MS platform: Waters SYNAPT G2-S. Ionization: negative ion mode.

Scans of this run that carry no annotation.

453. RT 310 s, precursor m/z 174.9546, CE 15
	118.962 1.00
	130.964 0.21
	135.031 0.34

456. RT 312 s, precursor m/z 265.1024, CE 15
	82.995 0.06
	83.012 0.08
	90.878 0.05
	107.031 0.04
	108.002 0.06
	125.101 0.24
	130.015 0.04
	136.048 0.05
	143.069 0.09
	157.874 0.05
	159.063 0.04
	163.035 0.16
	165.052 1.00
	166.056 0.11
	166.097 0.05
	191.061 0.05
	195.049 0.06
	204.103 0.04
	205.084 0.17
	209.204 0.05
	219.099 0.34
	220.101 0.05
	221.114 0.18
	227.846 0.11
	251.835 0.04
	265.102 0.31

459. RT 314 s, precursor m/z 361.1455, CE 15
	50.063 0.25
	59.015 0.24
	85.027 0.51
	87.010 0.34
	92.864 0.37
	107.038 0.64
	112.983 0.22
	113.022 1.00
	113.099 0.40
	114.991 0.24
	115.110 0.36
	119.046 0.37
	136.931 0.40
	144.872 0.57
	147.956 0.30
	150.017 0.27
	153.132 0.43
	156.135 0.27
	187.134 0.82
	194.019 0.88
	196.993 0.22
	205.160 0.40
	208.957 0.52
	210.877 0.52
	227.126 0.42
	238.012 0.28
	254.018 0.25
	266.058 0.30
	267.104 0.46
	273.054 0.42
	283.060 0.22
	291.803 0.31
	302.785 0.30
	305.096 0.33
	315.176 0.39
	317.172 0.51

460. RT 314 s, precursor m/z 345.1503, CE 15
	64.083 0.39
	71.015 0.46
	87.011 0.42
	116.923 0.56
	121.027 0.38
	126.998 0.29
	134.958 0.31
	137.099 0.29
	146.062 0.35
	147.029 0.44
	149.021 0.48
	153.091 0.44
	153.128 0.62
	155.110 0.31
	159.026 0.60
	163.036 0.42
	165.050 0.27
	175.025 0.69
	186.880 0.38
	186.915 0.33
	202.082 0.44
	206.042 0.29
	222.116 0.40
	229.142 0.56
	230.090 0.60
	250.083 0.27
	255.078 1.00
	257.152 0.52
	259.093 0.29
	265.084 0.37
	265.105 0.52
	272.989 0.37
	283.803 0.29

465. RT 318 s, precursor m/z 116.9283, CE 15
	99.926 1.00

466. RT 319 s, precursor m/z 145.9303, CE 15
	107.053 1.00

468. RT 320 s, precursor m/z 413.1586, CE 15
	61.990 0.01
	96.960 0.02
	101.022 0.01
	107.058 0.01
	130.907 0.01
	160.796 0.01
	167.025 0.02
	203.068 0.01
	216.912 0.01
	237.073 0.01
	251.080 0.01
	279.124 0.01
	282.814 0.01
	284.101 0.01
	303.117 0.01
	303.267 0.01
	310.270 0.01
	311.094 0.02
	329.922 0.01
	333.202 0.01
	333.209 0.02
	340.867 0.01
	343.365 0.01
	346.306 0.01
	351.959 0.01
	352.160 0.01
	352.172 0.01
	367.119 0.01
	369.040 0.01
	369.172 0.01
	369.340 0.01
	375.439 0.01
	382.942 0.01
	383.402 0.02
	391.061 0.01
	413.158 1.00

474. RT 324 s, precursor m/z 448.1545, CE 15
	113.025 0.04
	159.045 0.11
	272.127 1.00
	273.129 0.18

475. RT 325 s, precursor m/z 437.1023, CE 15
	95.015 0.07
	113.024 0.21
	117.020 0.05
	135.046 0.22
	140.104 0.06
	145.033 0.05
	147.046 0.06
	149.063 0.09
	161.061 0.08
	162.065 0.05
	171.045 0.06
	171.080 0.05
	173.060 0.27
	174.026 0.05
	189.054 0.09
	189.093 0.08
	201.056 0.09
	215.070 0.07
	217.088 0.11
	218.088 0.07
	218.133 0.09
	219.141 0.10
	220.140 0.06
	232.974 0.06
	243.070 0.04
	261.074 1.00
	262.080 0.10
	262.144 0.07
	263.075 0.05
	263.131 0.08
	279.073 0.06
	299.158 0.06
	346.827 0.04
	355.118 0.06
	372.801 0.05
	437.099 0.21

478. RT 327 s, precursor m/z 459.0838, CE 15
	114.949 0.41
	133.018 0.24
	145.927 0.16
	149.059 1.00
	165.089 0.19
	171.942 0.27
	172.059 0.19
	173.062 0.19
	174.950 0.22
	174.957 0.54
	175.906 0.23
	188.004 0.19
	188.045 0.58
	217.083 0.15
	227.062 0.24
	237.054 0.14
	239.032 0.17
	241.122 0.29
	246.006 0.15
	246.015 0.18
	251.100 0.17
	261.885 0.46
	269.106 0.17
	271.045 0.16
	279.059 0.19
	283.054 0.97
	285.093 0.61
	285.108 0.31
	287.092 0.16
	299.116 0.15
	321.823 0.18
	353.028 0.25
	366.333 0.25
	400.149 0.23
	416.914 0.25
	459.084 0.18

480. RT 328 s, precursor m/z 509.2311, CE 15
	113.024 0.06
	333.204 1.00
	334.206 0.22
	335.207 0.04
	509.231 0.08

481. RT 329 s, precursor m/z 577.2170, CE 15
	175.023 0.04
	333.203 1.00
	334.205 0.29
	401.189 0.13
	509.238 0.05
	577.215 0.36

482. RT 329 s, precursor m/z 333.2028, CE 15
	136.054 0.05
	147.888 0.03
	156.893 0.03
	174.954 0.04
	188.042 0.03
	208.865 0.10
	209.872 0.02
	213.051 0.05
	213.090 0.03
	225.870 0.08
	226.870 0.08
	227.011 0.04
	227.064 0.02
	227.877 0.04
	240.080 0.02
	241.882 0.03
	242.047 0.03
	242.106 0.03
	243.874 0.02
	243.881 0.08
	244.879 0.02
	257.080 0.03
	265.044 0.07
	275.078 0.03
	291.081 0.02
	293.110 0.03
	317.786 0.04
	333.204 1.00

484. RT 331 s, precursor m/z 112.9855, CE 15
	99.923 1.00

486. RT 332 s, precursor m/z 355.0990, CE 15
	92.027 0.32
	93.034 0.12
	117.020 0.05
	136.015 0.06
	137.017 0.07
	137.024 0.22
	179.070 1.00
	180.074 0.15
	221.074 0.05
	222.083 0.04
	223.084 0.04
	224.068 0.05
	271.979 0.05
	286.780 0.06
	310.160 0.04
	316.112 0.05
	335.733 0.05

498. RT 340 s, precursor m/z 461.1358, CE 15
	113.025 0.02
	121.066 0.03
	149.060 0.35
	150.063 0.03
	163.076 0.02
	218.130 0.04
	219.136 0.02
	262.118 0.04
	285.108 0.17
	286.113 0.02
	461.136 1.00

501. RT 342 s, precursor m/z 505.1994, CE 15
	75.009 0.01
	85.030 0.01
	113.024 0.03
	311.161 0.01
	446.186 0.01
	461.135 0.01
	487.188 0.01
	505.200 1.00

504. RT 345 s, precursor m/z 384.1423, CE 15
	106.980 0.06
	124.006 0.06
	220.064 0.70
	221.065 0.05
	222.057 0.04
	384.143 1.00

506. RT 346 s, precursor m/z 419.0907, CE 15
	79.977 0.12
	96.990 0.14
	121.065 0.14
	149.992 0.11
	151.921 0.16
	159.056 0.09
	180.108 0.12
	199.039 0.11
	200.046 0.16
	208.045 0.09
	214.922 0.09
	215.074 0.14
	217.052 0.15
	228.029 0.13
	228.040 1.00
	229.047 0.15
	239.904 0.10
	242.087 0.12
	243.061 0.21
	243.146 0.09
	245.073 0.11
	245.084 0.13
	247.094 0.25
	255.136 0.10
	280.912 0.10
	285.143 0.15
	313.133 0.15
	315.159 0.19
	339.115 0.10
	339.124 0.10
	347.187 0.29
	375.062 0.17
	376.114 0.19
	377.171 0.16
	385.190 0.09
	401.176 0.16

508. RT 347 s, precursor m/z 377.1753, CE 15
	86.975 0.30
	96.961 0.33
	118.970 0.27
	126.999 0.30
	131.038 0.56
	135.119 0.45
	139.020 0.27
	147.045 0.26
	148.052 0.37
	151.112 0.36
	157.124 0.45
	158.011 0.66
	158.148 0.69
	160.047 0.66
	166.865 0.33
	174.953 0.41
	174.957 0.69
	176.924 0.40
	183.044 0.36
	201.088 0.36
	207.855 0.44
	215.145 0.33
	217.015 0.27
	220.036 0.36
	221.085 0.32
	224.807 0.32
	227.039 0.48
	240.040 0.47
	243.024 0.30
	243.050 1.00
	244.054 0.37
	265.100 0.67
	278.146 0.70
	311.164 0.82
	319.111 0.42
	360.186 0.48

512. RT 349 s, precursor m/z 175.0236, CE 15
	86.977 1.00
	101.640 0.64

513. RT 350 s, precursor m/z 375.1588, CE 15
	64.064 0.34
	133.016 0.68
	141.034 0.41
	144.083 0.36
	149.907 0.34
	151.923 0.34
	152.903 0.41
	162.065 0.48
	167.914 0.39
	175.076 0.39
	187.007 0.46
	191.109 0.45
	199.070 0.62
	199.135 0.66
	201.150 0.62
	239.040 0.38
	245.093 0.34
	245.840 0.62
	255.062 0.34
	257.082 0.32
	259.187 0.50
	261.077 0.41
	270.074 0.52
	271.813 0.36
	282.049 0.84
	283.040 0.41
	287.126 0.64
	291.099 1.00
	296.147 0.70
	307.110 0.38
	309.073 0.45
	310.065 0.59
	310.079 0.39
	315.105 0.43
	328.120 0.36
	331.842 0.55

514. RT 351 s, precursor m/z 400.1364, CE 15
	85.029 0.34
	96.961 0.53
	99.007 0.47
	113.022 1.00
	136.932 0.25
	175.024 0.31
	181.019 0.22
	181.123 0.75
	196.081 0.33
	204.029 0.24
	212.041 0.23
	218.190 0.25
	219.097 0.17
	222.177 0.27
	224.044 0.18
	224.136 0.19
	226.049 0.23
	227.071 0.21
	229.025 0.19
	241.051 0.18
	242.179 0.19
	243.872 0.19
	246.836 0.29
	264.039 0.22
	265.104 0.20
	267.057 0.26
	267.844 0.26
	276.991 0.17
	296.196 0.47
	309.011 0.26
	311.124 0.31
	321.129 0.26
	323.091 0.19
	335.096 0.19
	359.181 0.18
	400.132 0.27

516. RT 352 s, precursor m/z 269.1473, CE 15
	109.041 0.21
	125.117 0.04
	127.051 0.67
	128.035 0.13
	128.052 0.07
	145.062 1.00
	146.065 0.05
	207.148 0.04

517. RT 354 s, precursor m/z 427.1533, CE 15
	85.028 0.38
	113.023 0.71
	125.059 0.61
	128.031 0.30
	130.106 0.29
	135.041 0.23
	145.060 1.00
	155.032 0.28
	157.086 0.28
	171.042 0.26
	186.130 0.34
	193.033 0.49
	203.897 0.39
	205.047 0.22
	229.060 0.48
	233.115 0.63
	234.122 0.22
	237.143 0.28
	239.025 0.28
	245.867 0.24
	251.127 0.34
	253.140 0.40
	255.159 0.34
	256.052 0.23
	261.136 0.29
	279.105 0.28
	293.091 0.37
	303.158 0.31
	308.873 0.42
	323.906 0.37
	339.045 0.42
	347.172 0.31
	361.147 0.24
	362.224 0.38
	384.063 0.34
	391.169 0.24

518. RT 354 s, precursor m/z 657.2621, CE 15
	85.027 0.70
	116.926 0.56
	165.092 0.45
	185.059 0.55
	198.113 0.81
	210.030 0.45
	210.937 0.49
	226.874 0.49
	237.057 0.77
	239.922 0.45
	260.938 0.51
	261.104 0.55
	279.087 0.53
	302.026 0.96
	305.096 0.55
	313.986 0.49
	336.026 0.45
	357.156 0.62
	364.728 0.40
	370.775 0.53
	387.067 0.81
	395.385 0.49
	396.117 0.45
	412.313 0.49
	433.207 1.00
	437.153 0.70
	441.120 0.45
	441.148 0.89
	461.094 0.42
	485.320 0.43
	489.071 0.55
	542.870 0.51
	610.180 0.49
	613.224 0.47
	613.240 0.47
	625.066 0.53

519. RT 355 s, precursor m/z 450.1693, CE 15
	113.026 0.84
	121.027 0.72
	133.013 0.34
	135.044 0.40
	148.864 0.37
	162.064 0.67
	167.093 0.52
	181.878 0.94
	185.097 0.57
	193.033 0.30
	197.877 0.33
	201.150 0.32
	207.060 0.52
	214.064 0.51
	215.064 0.57
	231.099 0.46
	248.959 0.40
	254.044 0.33
	255.157 0.40
	257.085 0.32
	258.157 0.48
	266.994 0.72
	275.019 0.48
	275.088 0.35
	276.123 0.40
	276.155 1.00
	286.983 0.50
	293.763 0.33
	293.990 0.34
	294.052 0.61
	337.035 0.34
	383.163 0.67
	384.165 0.32
	386.087 0.32
	397.087 0.37
	407.158 0.35

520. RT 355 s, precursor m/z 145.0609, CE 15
	100.934 0.82
	102.948 1.00
	114.649 0.60
	143.047 0.57

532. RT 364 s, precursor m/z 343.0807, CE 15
	83.051 0.08
	100.958 0.07
	121.977 0.08
	122.036 0.08
	130.029 0.08
	135.044 0.08
	140.107 0.12
	144.961 0.10
	149.064 0.13
	164.072 0.11
	171.104 0.11
	188.083 0.24
	197.057 0.11
	225.149 0.19
	229.014 0.23
	237.184 0.15
	241.987 0.07
	243.059 0.15
	252.191 0.09
	254.048 0.13
	255.049 0.09
	257.044 0.22
	257.050 0.25
	258.076 0.08
	261.060 0.17
	262.133 0.14
	262.146 0.08
	264.157 1.00
	265.039 0.14
	265.164 0.10
	266.162 0.11
	273.968 0.09
	274.109 0.16
	275.183 0.17
	281.334 0.10
	298.186 0.13

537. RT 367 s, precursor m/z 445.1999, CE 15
	59.015 0.07
	96.960 0.10
	96.963 0.10
	110.025 0.09
	121.028 0.08
	131.896 0.14
	134.037 0.07
	135.045 0.08
	155.107 0.08
	156.111 0.08
	159.043 0.18
	176.932 0.12
	177.014 0.13
	194.037 0.07
	214.060 0.15
	223.094 0.12
	227.167 0.16
	229.086 0.07
	238.063 0.08
	241.065 0.08
	267.075 0.15
	269.134 0.23
	269.174 0.16
	271.092 0.37
	271.186 0.24
	272.126 1.00
	273.109 0.08
	273.132 0.07
	302.053 0.07
	357.702 0.09
	366.748 0.08
	366.983 0.11
	371.989 0.12
	377.213 0.10
	385.177 0.08
	445.205 0.09

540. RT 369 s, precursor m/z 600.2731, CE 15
	96.960 0.07
	426.189 0.01
	600.274 1.00

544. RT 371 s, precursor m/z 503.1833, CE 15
	71.015 0.05
	85.028 0.11
	87.120 0.06
	101.027 0.05
	113.022 0.13
	113.027 0.10
	129.018 0.09
	131.034 0.09
	139.110 0.09
	175.024 0.22
	177.014 0.05
	189.049 0.06
	190.048 0.05
	193.037 0.08
	199.053 0.05
	280.865 0.05
	281.144 0.07
	283.134 0.10
	288.991 0.05
	301.065 0.05
	312.155 0.05
	316.099 0.05
	327.156 0.09
	329.229 0.13
	330.171 0.06
	330.201 0.08
	331.171 0.13
	337.067 0.05
	351.053 1.00
	362.153 0.08
	362.161 0.05
	445.194 0.05
	459.940 0.05
	460.119 0.05
	488.284 0.07
	503.186 0.26

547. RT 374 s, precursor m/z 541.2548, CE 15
	85.029 0.01
	113.024 0.02
	275.200 0.02
	335.218 0.02
	522.233 0.01
	541.256 1.00

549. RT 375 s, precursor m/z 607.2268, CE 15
	71.014 0.05
	154.995 0.06
	299.095 0.07
	325.148 0.04
	335.214 0.06
	405.150 0.04
	405.261 0.05
	457.174 0.12
	458.063 0.05
	531.213 0.48
	532.204 0.09
	532.218 0.05
	539.239 0.24
	540.245 0.13
	541.257 0.91
	542.254 0.10
	545.235 0.05
	563.236 1.00
	564.241 0.13

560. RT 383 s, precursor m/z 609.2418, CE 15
	71.014 0.06
	120.007 0.04
	154.995 0.04
	157.001 0.07
	163.074 0.04
	175.024 0.08
	215.018 0.10
	217.022 0.06
	247.160 0.05
	343.042 0.05
	349.229 0.05
	366.117 0.06
	385.165 0.05
	437.120 0.05
	449.141 0.06
	491.823 0.06
	508.527 0.06
	529.197 0.05
	540.242 1.00
	541.246 0.45
	562.225 0.84
	563.168 0.15
	563.227 0.25
	563.550 0.04
	563.714 0.04
	564.227 0.04

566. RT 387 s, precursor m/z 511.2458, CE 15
	87.007 0.05
	113.026 0.08
	151.942 0.04
	175.025 0.04
	335.218 1.00
	336.222 0.23
	464.294 0.16
	511.245 0.21

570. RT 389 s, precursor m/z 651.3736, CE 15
	202.070 0.01
	391.280 0.01
	448.299 0.01
	576.345 0.02
	577.345 0.01
	651.373 1.00

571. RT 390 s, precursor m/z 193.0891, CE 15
	79.957 0.30
	110.040 0.10
	127.117 0.08
	151.076 0.15
	152.046 0.04
	157.193 0.06
	170.024 0.08
	176.890 0.06
	176.900 0.10
	193.090 1.00

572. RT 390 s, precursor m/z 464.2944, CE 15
	83.016 0.04
	85.028 0.06
	97.965 0.03
	113.020 0.04
	137.098 0.03
	158.118 0.03
	196.052 0.03
	208.005 0.04
	223.850 0.02
	228.167 0.03
	238.883 0.05
	239.197 0.03
	284.080 0.05
	287.087 0.03
	287.118 0.03
	287.156 0.03
	287.220 0.11
	288.159 0.03
	290.169 0.03
	295.057 0.03
	313.180 0.03
	329.100 0.03
	331.229 0.03
	336.111 0.03
	357.056 0.05
	388.137 0.03
	392.144 0.03
	397.167 0.03
	399.199 0.05
	417.193 0.03
	420.310 0.08
	424.192 0.05
	429.173 0.04
	430.211 0.04
	449.206 0.03
	464.296 1.00

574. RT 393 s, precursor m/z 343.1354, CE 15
	57.034 0.07
	119.051 0.07
	123.081 0.05
	133.068 0.07
	134.017 0.05
	138.031 0.04
	166.029 0.06
	167.106 1.00
	168.110 0.08
	168.115 0.08
	170.069 0.04
	173.058 0.11
	175.036 0.04
	183.075 0.05
	185.007 0.04
	203.068 0.04
	213.038 0.05
	213.051 0.05
	227.145 0.04
	245.056 0.04
	251.199 0.05
	254.969 0.05
	256.133 0.05
	257.066 0.04
	277.140 0.07
	285.181 0.06
	287.081 0.04
	287.747 0.08
	297.100 0.05
	341.027 0.07
